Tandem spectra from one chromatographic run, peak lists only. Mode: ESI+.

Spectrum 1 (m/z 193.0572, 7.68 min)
108.092 : 66.6
148.970 : 69.7
152.993 : 33.3
161.188 : 33.3
168.929 : 51.5
169.954 : 60.6
172.101 : 72.7
179.044 : 100.0
184.045 : 97.0
184.189 : 36.4
187.058 : 90.9
189.053 : 51.5
190.061 : 84.9
191.050 : 78.8

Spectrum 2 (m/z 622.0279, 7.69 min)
125.988 : 13.1
267.941 : 13.9
274.936 : 10.9
360.877 : 15.7
393.962 : 19.0
415.245 : 11.7
434.088 : 13.5
494.406 : 11.7
505.341 : 11.7
538.768 : 13.1
548.997 : 13.5
595.256 : 12.0
609.948 : 11.7
622.030 : 100.0

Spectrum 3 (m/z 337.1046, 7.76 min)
98.984 : 22.5
113.134 : 11.8
163.130 : 6.3
171.857 : 6.0
184.873 : 6.0
244.958 : 6.3
272.875 : 9.3
272.938 : 9.3
276.907 : 8.8
307.900 : 9.0
312.815 : 6.3
317.824 : 6.6
330.931 : 7.7
337.102 : 100.0

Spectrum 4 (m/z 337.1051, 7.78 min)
113.134 : 25.2
154.941 : 17.2
172.951 : 14.0
225.953 : 11.2
229.084 : 11.2
288.927 : 11.6
290.891 : 13.2
299.894 : 12.4
308.913 : 31.6
316.034 : 15.6
323.191 : 13.2
324.886 : 13.2
331.222 : 12.0
337.105 : 100.0

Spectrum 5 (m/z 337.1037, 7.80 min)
98.983 : 22.6
134.061 : 7.5
190.968 : 10.2
191.021 : 9.3
197.025 : 7.8
229.086 : 18.4
231.090 : 9.9
247.190 : 6.9
266.086 : 12.3
291.796 : 9.0
298.902 : 6.9
321.122 : 7.2
326.932 : 8.1
337.104 : 100.0

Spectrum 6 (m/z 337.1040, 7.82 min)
98.984 : 33.4
125.021 : 8.1
136.934 : 9.9
211.090 : 9.2
233.127 : 10.6
271.223 : 7.7
288.932 : 10.9
290.010 : 11.3
290.889 : 8.5
314.878 : 8.8
322.233 : 11.6
323.151 : 10.6
330.196 : 8.8
337.105 : 100.0

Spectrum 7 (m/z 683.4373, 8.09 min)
124.081 : 3.1
362.861 : 4.6
368.864 : 3.3
473.883 : 3.1
501.774 : 2.7
502.394 : 2.7
597.324 : 5.9
608.772 : 2.8
617.800 : 3.2
625.348 : 3.9
626.744 : 2.7
634.064 : 2.8
640.858 : 3.2
683.436 : 100.0

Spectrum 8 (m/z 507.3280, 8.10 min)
142.064 : 6.0
171.063 : 8.9
258.074 : 6.8
281.077 : 7.2
292.043 : 6.2
349.815 : 6.0
379.896 : 6.0
386.075 : 7.9
399.886 : 7.0
446.296 : 6.6
460.318 : 6.4
468.304 : 11.2
468.792 : 9.7
507.332 : 100.0

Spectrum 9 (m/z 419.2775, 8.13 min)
80.950 : 4.8
186.934 : 6.1
330.368 : 6.7
333.158 : 6.3
340.389 : 4.6
350.901 : 7.1
360.878 : 5.9
369.855 : 9.9
370.851 : 5.4
375.862 : 5.8
389.089 : 6.7
390.338 : 4.6
398.850 : 8.7
419.273 : 100.0

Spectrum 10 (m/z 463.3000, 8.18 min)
78.034 : 4.9
201.046 : 5.5
240.986 : 4.5
269.921 : 5.2
282.856 : 4.4
295.021 : 4.4
310.368 : 5.1
313.063 : 6.2
314.818 : 4.5
318.120 : 4.4
337.271 : 18.6
375.884 : 6.1
461.519 : 7.1
463.303 : 100.0

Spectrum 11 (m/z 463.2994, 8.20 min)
127.011 : 12.8
190.968 : 9.5
191.055 : 10.5
274.917 : 10.2
302.995 : 10.2
337.234 : 10.2
337.273 : 26.3
381.376 : 10.5
413.501 : 10.2
416.184 : 10.5
424.423 : 12.5
437.270 : 10.5
456.220 : 12.8
463.306 : 100.0

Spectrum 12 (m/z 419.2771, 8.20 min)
170.963 : 8.6
200.983 : 9.5
295.821 : 10.2
302.884 : 10.2
312.829 : 8.6
315.045 : 9.5
342.395 : 9.8
366.866 : 10.8
371.987 : 8.9
385.977 : 11.1
397.861 : 19.7
399.865 : 9.8
414.240 : 8.9
419.279 : 100.0

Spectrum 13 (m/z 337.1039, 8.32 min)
159.122 : 9.4
185.056 : 10.5
195.050 : 9.0
221.982 : 9.0
239.931 : 11.2
244.072 : 11.2
244.862 : 10.1
289.052 : 9.0
292.965 : 9.7
317.076 : 10.1
317.176 : 9.7
321.026 : 10.1
324.994 : 8.6
337.104 : 100.0

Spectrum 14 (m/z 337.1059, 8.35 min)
77.880 : 14.0
194.053 : 11.3
245.029 : 14.9
245.122 : 11.7
249.148 : 9.9
261.936 : 16.2
269.880 : 8.1
288.884 : 8.6
289.241 : 8.1
299.918 : 13.5
304.901 : 16.2
308.912 : 33.8
325.905 : 9.5
337.107 : 100.0

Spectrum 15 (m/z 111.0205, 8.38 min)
87.004 : 100.0
88.006 : 17.4
88.019 : 18.1
96.010 : 75.0
97.007 : 39.6
97.029 : 22.2
98.998 : 22.9
99.946 : 33.3
100.012 : 54.2
105.982 : 25.7
106.012 : 22.2
107.029 : 21.5
108.019 : 25.0
111.019 : 22.9

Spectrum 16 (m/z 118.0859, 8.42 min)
76.934 : 5.9
118.084 : 100.0

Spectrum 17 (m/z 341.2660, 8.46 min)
105.033 : 2.6
162.927 : 3.0
202.109 : 3.0
229.989 : 2.6
236.893 : 2.7
260.118 : 2.7
281.073 : 3.8
284.894 : 2.8
288.131 : 2.9
296.876 : 2.6
300.891 : 3.4
304.332 : 2.6
317.890 : 2.6
341.267 : 100.0

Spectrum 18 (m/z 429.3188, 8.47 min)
204.981 : 13.3
216.830 : 9.6
229.089 : 8.5
269.909 : 15.2
277.849 : 8.5
330.216 : 10.7
350.828 : 10.7
368.890 : 9.3
378.887 : 14.1
380.900 : 10.7
382.398 : 9.6
398.961 : 9.6
421.919 : 9.6
429.321 : 100.0

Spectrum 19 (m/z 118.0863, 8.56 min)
113.954 : 5.7
118.085 : 100.0

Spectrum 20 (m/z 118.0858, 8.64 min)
78.982 : 4.4
118.085 : 100.0

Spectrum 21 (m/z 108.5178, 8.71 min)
87.005 : 100.0
88.007 : 41.4
96.007 : 70.7
98.009 : 63.8

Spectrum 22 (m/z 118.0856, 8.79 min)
94.941 : 12.7
118.086 : 100.0

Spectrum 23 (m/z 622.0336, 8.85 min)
133.083 : 48.5
332.885 : 51.5
415.973 : 48.5
424.341 : 56.0
424.403 : 56.0
444.439 : 51.5
450.901 : 72.7
504.121 : 56.0
507.087 : 48.5
535.301 : 59.1
540.008 : 86.4
558.069 : 54.5
562.772 : 53.0
619.443 : 100.0

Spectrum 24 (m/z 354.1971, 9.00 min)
161.136 : 10.6
185.023 : 10.6
254.895 : 10.6
285.172 : 22.0
288.929 : 13.8
291.934 : 15.1
293.147 : 12.4
303.182 : 100.0
304.183 : 10.1
306.895 : 21.6
315.214 : 10.1
315.867 : 13.3
320.019 : 12.8
331.042 : 13.8

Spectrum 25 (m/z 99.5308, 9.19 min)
82.060 : 80.5
87.004 : 51.2
88.006 : 73.2
97.010 : 100.0
97.031 : 48.8

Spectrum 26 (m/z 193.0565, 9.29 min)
122.960 : 28.6
135.046 : 17.1
136.048 : 16.2
146.028 : 39.0
152.032 : 27.6
152.946 : 36.2
153.077 : 22.9
161.036 : 51.4
170.041 : 100.0
170.950 : 18.1
179.046 : 31.4
181.780 : 20.0
181.919 : 18.1
191.038 : 20.0

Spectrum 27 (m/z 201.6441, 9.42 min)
161.120 : 29.4
169.843 : 28.6
170.129 : 21.4
176.970 : 59.5
179.127 : 100.0
179.957 : 18.2
187.850 : 19.0
188.130 : 76.2
189.130 : 23.8
190.100 : 23.8
190.130 : 49.2
194.077 : 19.0
197.143 : 33.3
199.137 : 34.9

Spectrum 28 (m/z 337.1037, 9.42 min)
89.053 : 14.7
103.080 : 14.2
161.116 : 14.7
227.950 : 13.7
235.040 : 10.8
252.908 : 13.2
275.062 : 11.3
279.125 : 13.7
304.104 : 12.7
304.758 : 10.8
308.896 : 27.0
318.096 : 19.6
318.880 : 11.3
337.106 : 100.0

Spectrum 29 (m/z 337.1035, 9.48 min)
143.997 : 6.2
227.035 : 6.8
231.015 : 6.5
249.884 : 5.9
269.937 : 11.7
271.119 : 8.6
296.874 : 8.6
302.139 : 9.9
308.914 : 6.5
314.858 : 7.4
319.909 : 5.9
321.379 : 9.6
323.888 : 11.7
337.107 : 100.0

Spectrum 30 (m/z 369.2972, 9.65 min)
84.957 : 5.3
233.893 : 5.8
265.927 : 8.4
269.911 : 5.8
271.931 : 5.8
278.893 : 5.3
289.299 : 5.3
299.677 : 7.7
316.070 : 8.7
319.880 : 5.3
321.982 : 6.5
324.363 : 6.0
348.874 : 6.0
369.295 : 100.0

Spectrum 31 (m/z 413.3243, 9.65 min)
136.977 : 10.9
212.936 : 8.9
339.892 : 12.9
348.872 : 8.9
364.359 : 12.1
368.875 : 14.5
369.959 : 12.5
370.868 : 27.8
374.102 : 17.3
387.366 : 12.1
388.842 : 9.3
393.865 : 9.7
399.835 : 9.7
413.324 : 100.0

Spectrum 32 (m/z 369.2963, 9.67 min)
137.993 : 13.1
164.007 : 12.2
192.912 : 11.7
215.030 : 15.5
236.933 : 12.2
255.903 : 15.0
308.906 : 10.3
314.356 : 10.3
332.212 : 10.8
334.287 : 12.2
341.676 : 21.6
352.385 : 12.2
357.020 : 12.2
369.296 : 100.0

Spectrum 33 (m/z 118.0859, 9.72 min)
116.970 : 4.7
117.958 : 4.7
118.054 : 5.1
118.087 : 100.0

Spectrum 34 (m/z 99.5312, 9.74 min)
79.018 : 38.9
82.019 : 41.7
87.004 : 18.1
88.001 : 47.2
88.024 : 43.1
89.001 : 33.3
97.013 : 100.0

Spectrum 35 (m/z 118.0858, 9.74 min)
104.945 : 7.0
118.085 : 100.0

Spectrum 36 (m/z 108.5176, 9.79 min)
85.000 : 10.8
96.011 : 14.1
98.012 : 24.9
98.512 : 100.0
99.510 : 13.1
108.515 : 26.3

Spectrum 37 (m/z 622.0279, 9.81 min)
184.973 : 9.6
254.971 : 10.7
305.057 : 9.6
329.964 : 11.1
374.808 : 12.3
408.867 : 12.6
427.331 : 11.5
429.757 : 10.0
469.357 : 11.5
513.443 : 11.5
539.985 : 13.8
564.739 : 11.5
620.503 : 16.1
622.032 : 100.0

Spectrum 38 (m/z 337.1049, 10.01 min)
111.044 : 16.9
144.981 : 12.7
148.062 : 12.7
157.010 : 10.9
166.010 : 11.3
221.035 : 31.3
241.213 : 36.3
261.068 : 17.6
279.074 : 24.3
290.904 : 9.5
296.330 : 12.7
311.892 : 10.6
335.178 : 72.9
337.108 : 100.0

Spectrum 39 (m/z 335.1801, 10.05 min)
89.058 : 11.5
152.892 : 10.0
172.948 : 11.5
183.173 : 7.7
234.111 : 8.1
240.223 : 8.5
245.141 : 10.0
261.066 : 24.2
262.123 : 10.8
306.155 : 12.3
309.082 : 8.8
320.959 : 11.5
331.206 : 10.0
335.183 : 100.0

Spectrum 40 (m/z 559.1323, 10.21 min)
160.037 : 3.4
183.079 : 2.6
202.008 : 2.6
223.052 : 3.4
299.069 : 3.0
305.148 : 2.9
355.069 : 2.8
361.104 : 3.1
373.096 : 5.0
396.935 : 3.3
437.430 : 2.8
482.678 : 3.9
515.432 : 3.1
559.132 : 100.0

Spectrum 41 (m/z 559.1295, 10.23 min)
186.882 : 2.2
203.976 : 1.6
225.039 : 1.7
229.085 : 1.6
287.013 : 2.9
328.688 : 2.1
332.898 : 1.5
372.106 : 2.2
373.100 : 2.5
375.102 : 1.8
385.376 : 1.5
396.798 : 1.8
478.303 : 1.6
559.130 : 100.0

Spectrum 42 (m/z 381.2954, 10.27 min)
112.026 : 94.4
171.960 : 72.2
203.020 : 100.0
214.057 : 80.5
249.164 : 94.4
286.824 : 77.8
332.856 : 75.0
338.344 : 75.0
344.860 : 75.0
351.292 : 77.8
359.127 : 83.3
359.364 : 80.5
378.803 : 75.0
379.285 : 88.8

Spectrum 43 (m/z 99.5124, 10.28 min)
74.940 : 16.0
78.999 : 22.9
88.020 : 23.7
97.009 : 100.0

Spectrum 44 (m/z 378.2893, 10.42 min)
112.028 : 5.4
149.012 : 10.2
167.023 : 9.2
223.050 : 5.7
245.159 : 5.7
267.265 : 9.1
323.233 : 2.8
341.236 : 8.0
341.307 : 15.6
342.309 : 3.7
359.247 : 22.4
359.308 : 3.3
360.248 : 5.3
378.290 : 100.0

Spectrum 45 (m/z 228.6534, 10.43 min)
115.055 : 17.7
126.047 : 29.1
131.048 : 24.7
155.976 : 17.7
163.957 : 43.7
173.054 : 17.7
175.034 : 100.0
176.031 : 18.4
187.038 : 46.8
188.041 : 20.2
201.053 : 59.5
213.054 : 44.9
214.067 : 26.6
226.150 : 58.2

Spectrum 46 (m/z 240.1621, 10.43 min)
82.985 : 6.1
83.084 : 15.1
105.035 : 9.4
109.100 : 13.5
131.000 : 32.8
149.013 : 82.6
153.005 : 7.6
157.096 : 6.9
167.023 : 18.9
175.043 : 6.3
208.146 : 12.2
217.147 : 99.4
226.149 : 100.0
227.147 : 6.7

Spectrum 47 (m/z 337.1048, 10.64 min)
84.960 : 8.9
184.174 : 11.2
229.095 : 8.4
232.999 : 7.9
253.255 : 7.0
270.883 : 11.7
276.895 : 6.5
277.047 : 7.9
299.895 : 10.7
311.878 : 8.9
319.292 : 7.9
329.873 : 14.0
335.224 : 10.7
337.108 : 100.0

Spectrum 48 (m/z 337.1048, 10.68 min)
83.089 : 15.2
95.090 : 12.2
135.118 : 9.1
152.156 : 10.4
161.037 : 9.6
173.105 : 10.0
175.992 : 12.2
179.186 : 14.3
185.193 : 10.0
311.820 : 10.4
319.295 : 24.8
331.209 : 13.0
335.351 : 13.9
337.109 : 100.0

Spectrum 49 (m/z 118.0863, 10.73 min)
116.968 : 11.0
117.961 : 14.6
117.982 : 7.2
118.086 : 100.0

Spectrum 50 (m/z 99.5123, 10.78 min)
74.939 : 24.0
88.006 : 35.7
97.010 : 100.0
97.028 : 13.3
98.006 : 14.8

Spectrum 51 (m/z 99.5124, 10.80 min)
78.999 : 22.6
88.007 : 23.2
89.003 : 16.1
92.948 : 15.5
97.011 : 100.0
98.002 : 9.0

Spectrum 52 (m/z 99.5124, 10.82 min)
79.005 : 64.9
88.005 : 89.5
97.010 : 100.0
98.001 : 49.1

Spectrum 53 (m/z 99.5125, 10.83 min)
79.997 : 19.0
88.004 : 18.0
97.009 : 100.0

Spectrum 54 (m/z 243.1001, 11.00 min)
131.051 : 29.9
169.065 : 15.2
178.961 : 18.3
184.076 : 13.7
184.882 : 21.8
185.136 : 12.2
186.993 : 14.2
189.003 : 13.2
189.058 : 44.7
200.058 : 20.3
219.186 : 13.2
230.884 : 16.2
238.911 : 23.9
243.100 : 100.0

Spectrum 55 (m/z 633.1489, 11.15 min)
223.064 : 7.0
257.224 : 2.8
285.004 : 4.0
299.082 : 3.4
300.063 : 4.5
301.073 : 4.2
321.295 : 2.8
337.105 : 2.6
356.076 : 3.9
357.065 : 4.6
371.094 : 3.5
373.090 : 3.1
589.197 : 2.8
633.150 : 100.0

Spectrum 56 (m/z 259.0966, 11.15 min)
128.060 : 5.0
174.029 : 5.4
200.081 : 4.8
202.196 : 6.8
205.050 : 12.4
206.055 : 13.1
217.017 : 6.3
217.047 : 10.9
217.090 : 14.1
226.063 : 5.4
229.054 : 12.0
235.898 : 13.3
244.065 : 8.9
259.099 : 100.0

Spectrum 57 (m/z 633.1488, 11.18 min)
224.033 : 2.2
225.063 : 2.7
259.102 : 2.5
299.055 : 2.8
299.083 : 2.5
355.070 : 1.9
357.070 : 3.3
371.101 : 3.0
372.094 : 2.3
373.101 : 7.5
446.100 : 2.1
584.702 : 1.9
631.399 : 2.1
633.147 : 100.0

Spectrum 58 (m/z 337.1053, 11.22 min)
121.095 : 13.4
131.079 : 10.0
149.138 : 9.1
204.001 : 11.3
211.075 : 11.3
217.130 : 8.2
264.827 : 7.4
290.904 : 13.4
312.876 : 5.2
335.261 : 8.2
337.102 : 100.0

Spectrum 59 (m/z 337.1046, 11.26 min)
169.880 : 11.4
195.082 : 11.7
209.112 : 6.4
210.171 : 7.6
212.903 : 12.1
226.882 : 7.6
226.948 : 8.0
236.125 : 8.3
252.853 : 6.4
264.036 : 8.7
310.832 : 7.6
311.819 : 7.2
312.873 : 8.7
337.107 : 100.0

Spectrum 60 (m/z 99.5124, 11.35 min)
84.003 : 31.7
88.005 : 39.4
97.009 : 100.0
98.009 : 54.8

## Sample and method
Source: Citrus sinensis
Acquired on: maXis 4G
Preparation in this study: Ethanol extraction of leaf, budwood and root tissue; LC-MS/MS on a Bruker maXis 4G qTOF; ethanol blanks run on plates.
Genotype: rootstock Sour Orange
Health: Survivor
Extract: ethanol
Setting: orchard grove
Material: Budwood
Disease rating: 1.5
Strain: Parson Brown scion
Title: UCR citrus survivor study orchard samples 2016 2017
